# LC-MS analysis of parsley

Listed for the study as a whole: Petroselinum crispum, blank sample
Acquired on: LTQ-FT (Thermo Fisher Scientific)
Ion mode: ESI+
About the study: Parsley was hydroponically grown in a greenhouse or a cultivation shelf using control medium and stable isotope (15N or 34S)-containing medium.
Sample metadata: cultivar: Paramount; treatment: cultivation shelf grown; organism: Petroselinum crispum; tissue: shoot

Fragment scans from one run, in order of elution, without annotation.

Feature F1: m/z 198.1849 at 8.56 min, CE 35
[69.026, 597]
[81.037, 574]
[82.919, 944]
[92.949, 449]
[95.067, 639]
[97.001, 893]
[107.038, 636]
[121.006, 653]
[157.024, 999]
[180.047, 578]

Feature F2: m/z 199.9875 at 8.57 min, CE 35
[158.959, 999]

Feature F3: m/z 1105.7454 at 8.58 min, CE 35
[1105.244, 999]

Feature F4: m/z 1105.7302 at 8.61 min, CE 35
[1086.981, 999]

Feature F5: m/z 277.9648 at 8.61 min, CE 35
[219.183, 44]
[221.207, 56]
[231.088, 69]
[232.060, 110]
[233.270, 64]
[235.191, 999]
[236.263, 227]
[237.036, 338]
[259.058, 107]
[259.990, 96]

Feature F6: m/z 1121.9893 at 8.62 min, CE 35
[666.247, 100]
[754.067, 63]
[778.232, 113]
[779.335, 81]
[790.178, 152]
[878.179, 516]
[889.487, 66]
[890.194, 287]
[990.158, 999]
[991.224, 144]

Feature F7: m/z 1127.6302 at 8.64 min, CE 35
[1025.537, 999]

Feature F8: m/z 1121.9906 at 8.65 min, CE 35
[666.080, 79]
[766.210, 82]
[778.174, 165]
[778.967, 59]
[789.943, 174]
[877.970, 265]
[879.073, 143]
[890.031, 314]
[990.167, 999]
[991.024, 166]

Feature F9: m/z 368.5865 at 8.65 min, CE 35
[278.746, 54]
[309.287, 55]
[325.184, 49]
[327.177, 999]
[328.145, 48]
[345.229, 141]
[346.240, 69]
[349.896, 162]
[351.053, 273]
[358.991, 117]

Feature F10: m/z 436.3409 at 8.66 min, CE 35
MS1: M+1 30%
[376.055, 56]
[390.821, 70]
[391.440, 203]
[392.139, 999]
[396.055, 113]
[397.083, 76]
[408.703, 68]
[416.767, 162]
[418.677, 122]
[419.446, 81]

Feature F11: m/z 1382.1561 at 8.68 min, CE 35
[1307.705, 999]

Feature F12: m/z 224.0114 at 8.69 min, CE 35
[152.085, 140]
[161.113, 84]
[178.080, 105]
[179.969, 77]
[182.893, 999]
[205.023, 176]
[207.109, 672]
[208.090, 509]
[208.953, 86]
[209.967, 80]

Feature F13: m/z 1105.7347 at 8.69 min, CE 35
[1086.950, 999]

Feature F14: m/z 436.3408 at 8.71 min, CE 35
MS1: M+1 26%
[260.199, 43]
[360.671, 41]
[391.166, 389]
[392.147, 999]
[395.823, 90]
[412.295, 64]
[414.660, 55]
[418.866, 201]
[420.027, 47]
[429.934, 54]

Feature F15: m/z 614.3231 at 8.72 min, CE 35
[265.040, 186]
[324.131, 762]
[384.219, 508]
[540.884, 386]
[568.144, 480]
[596.301, 999]
[597.498, 540]
[603.043, 476]

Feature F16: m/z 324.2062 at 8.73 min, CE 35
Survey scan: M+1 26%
[212.068, 29]
[268.169, 412]
[269.183, 999]

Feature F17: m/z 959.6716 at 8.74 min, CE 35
[934.651, 999]

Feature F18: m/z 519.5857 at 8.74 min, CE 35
[280.884, 299]
[395.915, 258]
[418.705, 494]
[434.009, 328]
[473.039, 406]
[477.810, 642]
[490.732, 999]
[493.333, 335]
[501.560, 144]
[508.107, 570]

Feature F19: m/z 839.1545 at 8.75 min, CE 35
[582.676, 999]
[749.922, 443]
[824.960, 221]

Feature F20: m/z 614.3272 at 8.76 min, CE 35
[371.181, 311]
[547.444, 102]
[554.716, 200]
[567.961, 481]
[572.622, 581]
[595.413, 999]
[596.114, 491]

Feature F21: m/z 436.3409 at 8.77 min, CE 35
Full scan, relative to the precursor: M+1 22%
[148.914, 110]
[260.017, 20]
[279.072, 48]
[318.035, 21]
[390.454, 61]
[391.122, 999]
[394.953, 62]
[413.858, 24]
[417.833, 43]
[419.105, 33]

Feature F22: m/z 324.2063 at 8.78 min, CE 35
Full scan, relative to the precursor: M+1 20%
[212.232, 23]
[213.128, 24]
[268.154, 415]
[269.243, 999]

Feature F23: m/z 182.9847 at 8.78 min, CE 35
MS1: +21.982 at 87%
[141.829, 999]
[147.061, 26]
[165.020, 60]

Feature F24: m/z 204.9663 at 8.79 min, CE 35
[132.858, 139]
[135.012, 89]
[148.974, 156]
[158.974, 497]
[160.981, 155]
[163.919, 364]
[169.153, 102]
[176.907, 495]
[187.009, 999]
[189.903, 260]

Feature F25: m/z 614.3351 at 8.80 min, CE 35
[247.142, 459]
[286.990, 347]
[460.068, 507]
[503.402, 470]
[552.776, 999]
[557.996, 271]
[567.675, 688]
[587.491, 682]
[596.054, 472]
[606.032, 456]

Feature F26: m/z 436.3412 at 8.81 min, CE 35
[349.764, 32]
[390.995, 999]
[393.838, 27]
[403.745, 25]
[412.927, 27]
[417.710, 34]

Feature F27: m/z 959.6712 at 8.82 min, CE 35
[913.928, 674]
[923.753, 278]
[936.131, 999]
[959.671, 190]

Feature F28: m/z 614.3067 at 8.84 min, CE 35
[185.173, 373]
[287.182, 212]
[396.165, 985]
[470.396, 454]
[509.071, 281]
[552.369, 224]
[567.745, 187]
[573.653, 999]
[593.841, 458]
[595.884, 541]

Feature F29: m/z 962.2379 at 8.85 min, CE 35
[838.347, 548]
[846.567, 254]
[915.905, 999]

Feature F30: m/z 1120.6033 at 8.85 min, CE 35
[766.259, 507]
[990.211, 999]

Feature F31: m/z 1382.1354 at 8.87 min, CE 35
[1322.902, 999]

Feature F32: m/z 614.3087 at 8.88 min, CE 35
[541.253, 205]
[558.091, 345]
[563.433, 365]
[567.956, 561]
[569.913, 620]
[591.519, 999]
[595.616, 429]
[596.658, 315]
[600.383, 190]
[605.696, 320]

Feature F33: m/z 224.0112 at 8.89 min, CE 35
[152.096, 103]
[153.059, 73]
[182.951, 999]
[200.930, 121]
[203.808, 120]
[205.003, 51]
[206.053, 239]
[207.068, 807]
[208.075, 612]
[209.089, 67]

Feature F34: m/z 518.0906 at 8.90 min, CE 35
[372.262, 298]
[419.857, 310]
[428.021, 380]
[438.085, 430]
[469.786, 342]
[472.728, 180]
[476.844, 536]
[483.151, 999]
[499.513, 797]
[506.321, 802]

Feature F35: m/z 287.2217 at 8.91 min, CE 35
[175.092, 36]
[187.136, 42]
[201.069, 33]
[203.023, 999]
[203.926, 40]
[222.866, 43]
[225.059, 85]
[245.823, 125]
[259.122, 31]
[268.970, 274]

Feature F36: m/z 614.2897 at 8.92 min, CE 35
[452.894, 242]
[520.864, 279]
[527.065, 152]
[554.809, 475]
[562.173, 999]
[568.004, 848]
[572.582, 567]
[584.510, 232]
[596.093, 983]
[596.829, 303]

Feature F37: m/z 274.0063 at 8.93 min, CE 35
[215.224, 117]
[228.050, 135]
[231.965, 107]
[233.098, 632]
[241.039, 150]
[246.166, 136]
[255.192, 629]
[256.106, 999]
[265.015, 297]
[269.310, 128]

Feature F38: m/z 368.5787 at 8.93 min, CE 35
[309.080, 60]
[323.148, 77]
[325.356, 71]
[327.072, 999]
[328.201, 196]
[340.284, 70]
[341.249, 50]
[345.289, 84]
[350.158, 185]
[351.114, 127]

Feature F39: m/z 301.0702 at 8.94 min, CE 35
[255.038, 31]
[259.929, 51]
[273.039, 21]
[283.259, 78]
[286.056, 999]
[287.168, 125]

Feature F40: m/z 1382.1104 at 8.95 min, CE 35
[1380.802, 999]

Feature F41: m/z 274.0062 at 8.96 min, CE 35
[147.150, 141]
[227.030, 111]
[229.197, 250]
[232.906, 999]
[241.909, 209]
[245.249, 159]
[246.812, 253]
[255.086, 175]
[255.982, 670]
[257.062, 134]

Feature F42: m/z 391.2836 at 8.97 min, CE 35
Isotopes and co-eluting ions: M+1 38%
[148.999, 999]
[150.038, 622]
[167.067, 258]
[168.001, 123]
[279.052, 254]
[283.186, 176]
[350.809, 423]
[356.385, 179]
[365.239, 118]
[374.431, 328]

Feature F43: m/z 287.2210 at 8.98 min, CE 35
[201.005, 53]
[202.071, 87]
[202.997, 999]
[223.034, 65]
[225.082, 101]
[241.184, 88]
[246.115, 107]
[259.221, 127]
[268.205, 58]
[269.030, 177]

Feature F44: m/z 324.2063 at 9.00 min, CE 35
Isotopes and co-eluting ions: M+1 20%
[212.171, 36]
[268.133, 999]

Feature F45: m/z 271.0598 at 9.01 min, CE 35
[147.080, 205]
[152.978, 999]
[203.071, 993]
[211.114, 223]
[215.236, 253]
[225.116, 302]
[229.094, 623]
[229.938, 320]
[242.832, 356]
[253.085, 349]

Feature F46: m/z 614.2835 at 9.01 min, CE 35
[468.536, 400]
[556.951, 386]
[567.950, 408]
[568.897, 484]
[579.716, 999]
[583.896, 514]
[590.785, 537]
[594.094, 406]
[595.694, 706]
[596.302, 371]

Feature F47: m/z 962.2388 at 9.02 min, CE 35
[801.606, 649]
[863.751, 999]
[933.717, 455]
[943.346, 959]

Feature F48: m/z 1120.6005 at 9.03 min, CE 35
[555.188, 127]
[667.303, 533]
[876.143, 208]
[878.208, 436]
[890.248, 999]
[990.155, 671]
[1114.554, 530]

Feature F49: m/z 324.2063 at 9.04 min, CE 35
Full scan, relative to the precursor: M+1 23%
[212.038, 28]
[268.168, 999]

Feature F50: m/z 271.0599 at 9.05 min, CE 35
[145.154, 194]
[153.054, 866]
[158.143, 166]
[203.099, 999]
[211.170, 175]
[224.985, 256]
[229.166, 454]
[230.027, 324]
[243.230, 250]
[252.998, 885]

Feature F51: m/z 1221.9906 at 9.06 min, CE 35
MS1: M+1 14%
[767.219, 67]
[778.148, 159]
[867.440, 81]
[878.141, 224]
[890.346, 209]
[891.186, 56]
[978.110, 167]
[990.166, 568]
[1090.178, 999]
[1091.226, 118]

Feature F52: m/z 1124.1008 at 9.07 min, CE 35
[668.910, 383]
[880.687, 524]
[892.559, 558]
[992.101, 999]
[1052.363, 185]

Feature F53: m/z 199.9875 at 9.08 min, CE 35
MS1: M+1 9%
[158.961, 999]

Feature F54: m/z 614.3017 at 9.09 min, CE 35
[386.215, 235]
[567.648, 221]
[568.291, 85]
[570.001, 334]
[573.005, 999]
[573.766, 157]
[586.780, 122]
[588.461, 107]
[589.841, 122]
[595.853, 897]

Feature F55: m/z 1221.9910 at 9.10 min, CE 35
[766.378, 87]
[767.324, 66]
[778.244, 109]
[878.123, 228]
[890.108, 156]
[978.125, 316]
[990.174, 576]
[1070.007, 95]
[1090.147, 999]
[1091.134, 124]

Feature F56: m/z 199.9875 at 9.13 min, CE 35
[158.895, 999]

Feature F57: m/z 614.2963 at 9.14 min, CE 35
[367.325, 416]
[486.054, 455]
[543.861, 353]
[552.897, 575]
[567.760, 552]
[568.472, 455]
[595.250, 884]
[596.035, 807]
[597.143, 999]
[604.780, 377]

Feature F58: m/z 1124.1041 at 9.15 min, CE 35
[767.987, 624]
[880.945, 498]
[891.778, 999]
[991.840, 145]

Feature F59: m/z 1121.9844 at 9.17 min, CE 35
[566.063, 39]
[778.046, 218]
[779.106, 52]
[790.207, 44]
[791.222, 40]
[878.102, 345]
[890.005, 308]
[970.306, 43]
[990.160, 999]
[991.288, 150]

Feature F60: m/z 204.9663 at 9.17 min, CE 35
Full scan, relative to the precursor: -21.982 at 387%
[108.977, 152]
[120.960, 107]
[138.943, 109]
[144.975, 144]
[149.115, 221]
[158.990, 748]
[161.153, 130]
[164.003, 286]
[177.005, 222]
[187.097, 999]

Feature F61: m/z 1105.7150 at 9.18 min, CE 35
[958.622, 999]

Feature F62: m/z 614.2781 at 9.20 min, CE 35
[307.232, 782]
[419.058, 90]
[511.790, 228]
[569.093, 392]
[570.876, 174]
[582.860, 241]
[597.718, 92]
[601.055, 280]
[603.282, 165]
[607.731, 999]

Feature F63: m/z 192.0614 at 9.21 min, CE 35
[146.107, 118]
[150.074, 218]
[150.964, 999]
[155.990, 87]
[164.090, 224]
[170.797, 287]
[171.882, 110]
[174.133, 307]
[176.899, 266]
[182.898, 88]

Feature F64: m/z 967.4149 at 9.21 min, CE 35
[802.419, 603]
[821.964, 503]
[840.169, 753]
[910.432, 726]
[919.778, 185]
[928.801, 89]
[929.963, 819]
[953.320, 999]

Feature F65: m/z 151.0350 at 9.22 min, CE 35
[109.947, 999]
[127.900, 49]

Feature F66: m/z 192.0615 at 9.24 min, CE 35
[119.045, 65]
[146.088, 86]
[148.069, 102]
[150.139, 155]
[151.011, 999]
[164.005, 220]
[171.106, 434]
[174.052, 317]
[176.972, 273]
[179.854, 253]

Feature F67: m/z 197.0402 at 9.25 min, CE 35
[104.884, 54]
[135.070, 72]
[137.931, 48]
[140.930, 54]
[151.028, 999]
[153.113, 57]
[156.009, 249]
[169.135, 41]
[176.040, 109]
[179.094, 208]

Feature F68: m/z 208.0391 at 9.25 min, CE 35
[138.037, 284]
[152.084, 140]
[162.140, 95]
[164.050, 108]
[166.948, 999]
[180.201, 77]
[184.929, 132]
[187.018, 202]
[190.186, 172]
[191.223, 53]

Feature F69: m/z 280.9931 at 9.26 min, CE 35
[235.105, 34]
[237.065, 52]
[239.784, 999]
[257.143, 73]
[258.060, 21]
[263.237, 44]
[264.998, 44]

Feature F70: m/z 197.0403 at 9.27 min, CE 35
[104.997, 77]
[135.080, 48]
[138.962, 68]
[141.008, 47]
[150.929, 999]
[153.069, 42]
[155.962, 301]
[176.135, 40]
[179.185, 270]
[184.883, 69]

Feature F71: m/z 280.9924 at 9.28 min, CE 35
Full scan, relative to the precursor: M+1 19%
[223.022, 23]
[235.054, 28]
[236.922, 58]
[239.865, 999]
[252.736, 46]
[260.754, 21]
[262.292, 35]
[263.086, 29]
[265.183, 40]
[268.820, 27]

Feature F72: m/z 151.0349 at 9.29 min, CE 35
[109.924, 999]
[127.839, 64]

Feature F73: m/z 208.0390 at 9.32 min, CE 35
[134.123, 77]
[152.034, 152]
[163.869, 61]
[167.061, 999]
[185.029, 337]
[187.222, 604]
[189.937, 315]
[192.133, 92]
[195.808, 168]
[199.202, 91]

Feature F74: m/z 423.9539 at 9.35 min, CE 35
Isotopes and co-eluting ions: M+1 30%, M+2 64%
[382.906, 999]
[399.673, 38]
[400.559, 201]

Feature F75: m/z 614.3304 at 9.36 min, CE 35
[498.870, 23]
[499.989, 58]
[500.891, 41]
[567.911, 999]
[569.049, 272]
[584.415, 99]
[585.132, 379]
[585.861, 210]
[586.859, 65]
[597.051, 33]

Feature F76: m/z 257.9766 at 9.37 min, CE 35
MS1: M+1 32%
[198.984, 999]
[210.940, 21]
[212.038, 153]
[216.891, 493]
[229.982, 35]
[234.929, 79]
[239.235, 32]
[240.026, 232]

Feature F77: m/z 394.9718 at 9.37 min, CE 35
[281.026, 999]
[320.936, 211]
[337.094, 267]
[349.209, 647]
[351.431, 250]
[353.261, 552]
[354.010, 599]
[367.080, 492]
[371.669, 224]
[377.004, 608]

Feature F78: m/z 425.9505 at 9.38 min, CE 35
[313.095, 25]
[384.111, 309]
[384.929, 999]
[401.178, 55]
[402.388, 276]

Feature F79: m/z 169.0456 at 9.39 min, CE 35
[127.916, 999]
[145.894, 61]

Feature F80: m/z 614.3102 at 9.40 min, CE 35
[500.039, 36]
[567.849, 999]
[568.907, 164]
[584.730, 148]
[585.461, 318]
[586.515, 74]
[596.052, 21]

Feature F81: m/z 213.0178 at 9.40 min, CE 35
[127.010, 93]
[154.981, 162]
[167.054, 452]
[169.053, 208]
[169.985, 527]
[172.064, 252]
[183.167, 258]
[185.029, 281]
[186.083, 233]
[194.993, 999]

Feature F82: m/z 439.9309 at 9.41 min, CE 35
[324.990, 22]
[367.072, 23]
[393.286, 23]
[398.912, 999]
[411.932, 23]
[415.391, 36]
[416.228, 72]
[421.929, 20]
[427.343, 25]

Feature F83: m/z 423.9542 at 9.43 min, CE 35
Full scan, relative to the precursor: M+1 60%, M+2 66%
[311.015, 25]
[382.982, 698]
[383.961, 999]
[399.483, 47]

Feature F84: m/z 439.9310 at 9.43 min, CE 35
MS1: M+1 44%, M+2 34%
[198.975, 32]
[239.779, 21]
[324.907, 31]
[366.101, 31]
[398.904, 999]
[411.087, 34]
[415.823, 70]
[416.452, 39]
[418.745, 35]
[421.391, 33]

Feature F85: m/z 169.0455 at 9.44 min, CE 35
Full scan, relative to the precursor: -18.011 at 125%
[127.917, 999]
[145.860, 70]

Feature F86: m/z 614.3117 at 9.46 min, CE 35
[499.814, 27]
[566.707, 36]
[567.936, 999]
[568.945, 93]
[583.619, 24]
[584.884, 296]
[585.673, 212]
[586.724, 80]
[596.099, 22]

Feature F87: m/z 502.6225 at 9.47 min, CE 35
[386.880, 88]
[388.017, 299]
[388.866, 131]
[442.927, 118]
[446.068, 129]
[455.996, 999]
[456.947, 151]
[473.379, 424]
[475.047, 143]
[484.019, 205]

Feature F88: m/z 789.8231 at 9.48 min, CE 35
[432.082, 78]
[561.962, 109]
[659.999, 80]
[673.298, 330]
[674.099, 639]
[675.197, 515]
[675.948, 999]
[739.701, 165]
[743.206, 290]
[743.852, 242]

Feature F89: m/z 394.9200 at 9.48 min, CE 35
[281.198, 491]
[337.123, 308]
[347.950, 486]
[349.123, 513]
[350.983, 682]
[353.276, 999]
[354.080, 247]
[367.102, 341]
[370.965, 318]
[377.048, 332]

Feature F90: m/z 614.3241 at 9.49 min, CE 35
[499.051, 23]
[500.103, 43]
[501.056, 21]
[540.069, 28]
[567.925, 999]
[568.913, 86]
[584.668, 151]
[585.515, 346]
[586.847, 41]

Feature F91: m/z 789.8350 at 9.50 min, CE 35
[545.780, 95]
[562.105, 127]
[639.153, 112]
[658.957, 95]
[672.714, 128]
[673.966, 911]
[674.897, 999]
[675.992, 873]
[743.161, 111]
[743.835, 249]

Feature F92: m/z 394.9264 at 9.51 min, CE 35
[281.168, 418]
[337.023, 283]
[349.154, 999]
[351.314, 444]
[353.163, 753]
[364.980, 410]
[367.163, 271]
[374.142, 444]
[376.685, 611]
[378.415, 454]

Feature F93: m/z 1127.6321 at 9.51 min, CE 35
[784.542, 87]
[805.665, 59]
[898.919, 60]
[899.966, 136]
[997.206, 35]
[1013.849, 999]
[1017.930, 26]
[1045.831, 179]

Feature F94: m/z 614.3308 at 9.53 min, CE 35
[500.032, 24]
[567.894, 999]
[568.920, 69]
[584.525, 89]
[585.321, 426]
[587.243, 21]

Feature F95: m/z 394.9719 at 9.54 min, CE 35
[200.876, 441]
[281.096, 926]
[297.012, 398]
[321.231, 371]
[337.040, 366]
[349.140, 999]
[350.944, 865]
[353.302, 739]
[366.986, 637]
[377.066, 717]

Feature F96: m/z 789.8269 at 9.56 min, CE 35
[672.886, 170]
[673.968, 342]
[674.841, 516]
[675.913, 999]
[733.423, 56]
[743.942, 126]
[744.806, 35]
[745.832, 43]
[759.538, 34]
[778.956, 42]

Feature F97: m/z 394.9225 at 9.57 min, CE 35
[200.043, 294]
[280.806, 927]
[321.162, 342]
[337.010, 319]
[338.234, 306]
[349.364, 458]
[351.382, 493]
[353.305, 999]
[368.075, 268]
[370.831, 303]

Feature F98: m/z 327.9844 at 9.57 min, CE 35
[182.999, 436]
[213.926, 803]
[214.993, 999]
[232.890, 163]
[271.175, 200]
[281.177, 181]
[282.162, 210]
[283.097, 222]
[309.212, 378]
[310.203, 249]

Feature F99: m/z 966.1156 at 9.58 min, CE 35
[640.742, 469]
[786.125, 413]
[835.955, 556]
[850.871, 488]
[851.953, 999]
[869.607, 463]
[870.737, 579]
[885.946, 504]
[901.948, 510]
[902.961, 459]

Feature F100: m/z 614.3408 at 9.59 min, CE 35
[500.078, 27]
[566.990, 46]
[567.905, 999]
[568.943, 73]
[584.460, 155]
[585.419, 401]
[586.693, 45]

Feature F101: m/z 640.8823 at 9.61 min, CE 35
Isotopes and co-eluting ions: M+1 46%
[410.998, 41]
[412.109, 43]
[412.969, 49]
[525.028, 315]
[526.024, 735]
[526.954, 999]

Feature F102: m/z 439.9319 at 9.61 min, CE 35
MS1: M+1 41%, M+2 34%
[214.916, 166]
[297.024, 149]
[328.098, 272]
[328.880, 999]
[346.172, 171]
[382.953, 449]
[395.387, 151]
[396.055, 555]
[400.124, 182]
[424.114, 188]

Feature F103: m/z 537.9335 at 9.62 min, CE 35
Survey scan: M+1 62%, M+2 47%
[424.895, 141]
[426.019, 166]
[426.923, 109]
[467.005, 47]
[493.037, 663]
[493.992, 999]
[510.906, 304]
[511.861, 489]
[512.939, 60]
[526.670, 31]

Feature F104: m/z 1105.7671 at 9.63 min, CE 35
[645.095, 121]
[801.459, 247]
[990.934, 140]
[991.779, 999]
[993.214, 598]
[1060.247, 340]

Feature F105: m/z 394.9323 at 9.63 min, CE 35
[281.089, 999]
[320.899, 480]
[336.908, 449]
[348.174, 502]
[349.069, 807]
[350.931, 891]
[353.173, 852]
[366.950, 494]
[371.019, 647]
[377.165, 391]

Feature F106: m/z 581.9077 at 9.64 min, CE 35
[198.878, 465]
[199.932, 96]
[466.934, 981]
[467.981, 999]
[484.007, 130]
[484.842, 132]
[509.005, 158]
[525.031, 84]
[535.011, 81]
[554.164, 105]

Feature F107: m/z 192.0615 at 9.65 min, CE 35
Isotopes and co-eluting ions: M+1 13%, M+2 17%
[122.971, 340]
[147.984, 374]
[149.025, 979]
[151.006, 312]
[151.962, 999]
[173.077, 367]
[174.879, 547]
[175.868, 257]
[182.014, 397]
[183.893, 844]

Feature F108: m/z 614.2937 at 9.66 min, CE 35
[498.843, 22]
[499.968, 46]
[501.086, 24]
[556.801, 20]
[567.861, 999]
[568.823, 49]
[584.319, 64]
[585.255, 347]
[586.431, 45]

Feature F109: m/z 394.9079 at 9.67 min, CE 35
[199.926, 375]
[281.111, 959]
[299.001, 395]
[337.003, 568]
[338.261, 352]
[348.318, 791]
[350.964, 999]
[353.248, 986]
[367.045, 447]
[377.136, 476]

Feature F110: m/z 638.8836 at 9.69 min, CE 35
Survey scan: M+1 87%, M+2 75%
[410.966, 66]
[524.958, 999]

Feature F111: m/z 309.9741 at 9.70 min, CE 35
[266.033, 58]
[267.089, 25]
[268.938, 999]
[285.827, 23]
[297.777, 38]

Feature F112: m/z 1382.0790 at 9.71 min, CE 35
[674.881, 574]
[842.525, 485]
[868.572, 999]
[1039.721, 799]

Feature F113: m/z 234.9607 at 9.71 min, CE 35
[175.032, 97]
[179.158, 999]
[189.081, 548]
[191.020, 104]
[194.139, 87]
[208.867, 97]
[217.068, 796]
[218.229, 129]
[220.199, 96]
[229.988, 108]

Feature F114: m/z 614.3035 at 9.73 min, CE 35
[214.828, 47]
[498.951, 32]
[499.954, 30]
[501.086, 45]
[539.963, 31]
[558.068, 32]
[567.889, 999]
[569.026, 136]
[585.112, 393]
[585.881, 162]

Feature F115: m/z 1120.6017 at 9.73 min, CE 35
[681.355, 287]
[771.229, 316]
[882.803, 261]
[891.619, 240]
[989.940, 307]
[997.036, 369]
[1003.433, 554]
[1005.670, 572]
[1006.551, 999]
[1015.053, 211]

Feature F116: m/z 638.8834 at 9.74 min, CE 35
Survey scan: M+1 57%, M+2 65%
[411.054, 70]
[524.948, 999]

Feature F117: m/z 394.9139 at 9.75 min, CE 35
[280.318, 210]
[281.083, 288]
[337.120, 433]
[349.178, 420]
[350.905, 999]
[353.191, 390]
[367.103, 538]
[368.220, 269]
[377.055, 395]
[378.183, 187]

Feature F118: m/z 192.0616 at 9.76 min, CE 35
[112.007, 106]
[133.108, 82]
[146.182, 41]
[150.945, 999]
[163.953, 503]
[165.892, 234]
[167.210, 231]
[169.054, 125]
[187.143, 107]
[189.179, 31]
